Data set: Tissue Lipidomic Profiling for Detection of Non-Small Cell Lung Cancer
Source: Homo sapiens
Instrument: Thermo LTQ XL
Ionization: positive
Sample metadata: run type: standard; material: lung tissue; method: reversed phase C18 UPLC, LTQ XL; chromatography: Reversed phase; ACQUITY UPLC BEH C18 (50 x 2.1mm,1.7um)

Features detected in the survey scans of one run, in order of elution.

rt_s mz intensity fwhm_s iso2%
752 358.369 1.8e3 32 -
752 288.919 1.4e3 16 -
752 99.054 1.2e3 13 -
752 98.059 1.1e3 10 -
753 146.165 2.7e3 11 -
753 619.072 2.5e3 11 -
753 457.397 1.4e3 7 -
753 216.160 1.3e3 10 -
753 524.639 1.3e3 15 -
753 371.324 9.6e2 11 -
754 796.982 3.2e3 21 -
754 460.265 2.2e3 96 -
754 135.002 2.1e3 37 -
754 241.828 1.7e3 11 -
754 680.475 1.2e3 6 -
754 330.261 1.2e3 8 -
754 144.137 1.1e3 12 -
754 108.080 9.9e2 13 -
755 199.249 5.2e3 18 -
755 88.555 1.9e3 21 -
755 427.386 1.5e3 7 -
755 53.981 1.2e3 7 -
756 59.059 4.7e4 7 -
756 171.150 5.6e3 8 -
756 360.361 1.7e3 5 -
756 174.111 1.5e3 26 -
756 179.090 1.3e3 12 -
757 384.353 4.0e3 26 -
757 102.130 3.0e3 7 -
757 122.095 2.7e3 12 -
757 228.197 2.7e3 13 -
757 218.139 2.5e3 24 -
757 146.117 1.7e3 10 -
757 279.151 1.6e3 13 -
757 119.088 1.5e3 10 -
757 155.116 1.3e3 14 -
757 137.046 1.2e3 6 -
757 53.985 1.2e3 11 -
758 151.095 2.7e4 4 -
758 199.246 4.9e3 8 -
758 188.127 2.6e3 42 -
758 132.064 1.1e3 6 -
759 59.048 1.9e4 16 -
759 329.289 2.2e3 10 -
759 115.085 1.9e3 11 -
759 184.986 1.2e3 7 -
762 212.150 3.2e3 22 -
762 318.298 2.9e3 11 -
762 157.132 1.9e3 43 -
762 241.824 1.5e3 11 -
762 315.851 1.5e3 11 -
762 144.064 1.3e3 16 -
762 186.147 1.2e3 8 -
763 59.059 5.2e4 3 -
763 167.013 3.4e3 26 -
763 429.906 2.8e3 12 -
763 401.374 2.0e3 14 -
763 101.115 1.5e3 12 -
763 60.456 1.4e3 7 -
763 188.128 1.1e3 8 -
764 619.064 2.4e3 12 -
764 172.151 2.2e3 111 -
764 184.170 2.1e3 12 -
764 457.438 1.9e3 31 -
764 413.263 1.9e3 87 -
764 152.946 1.8e3 50 -
764 407.328 1.5e3 45 -
764 88.555 1.5e3 28 -
764 275.275 1.4e3 6 -
764 190.978 1.2e3 11 -
764 182.984 1.1e3 7 -
765 197.337 7.6e3 15 -
765 199.252 5.5e3 12 -
765 796.996 3.5e3 12 -
765 356.313 2.1e3 37 -
765 197.416 1.5e3 8 -
765 283.541 1.3e3 31 -
765 314.267 1.2e3 9 -
765 68.787 1.0e3 18 -
766 436.343 9.2e3 60 -
766 102.125 4.5e3 11 -
766 102.093 3.2e3 7 -
766 429.417 2.2e3 20 -
766 113.070 9.1e2 8 -
767 166.086 3.6e3 9 -
767 370.292 2.4e3 51 -
767 132.064 2.1e3 8 -
767 358.369 1.8e3 20 -
767 199.241 1.5e3 16 -
767 69.636 1.2e3 16 -
768 401.370 2.1e3 20 -
768 273.252 1.9e3 31 -
768 141.101 1.9e3 7 -
768 466.227 1.9e3 11 -
768 132.137 1.1e3 12 -
769 90.090 2.5e4 7 -
769 116.142 1.7e4 16 -
769 197.340 7.0e3 3 -
769 279.164 1.7e3 20 -
769 151.034 1.7e3 15 -
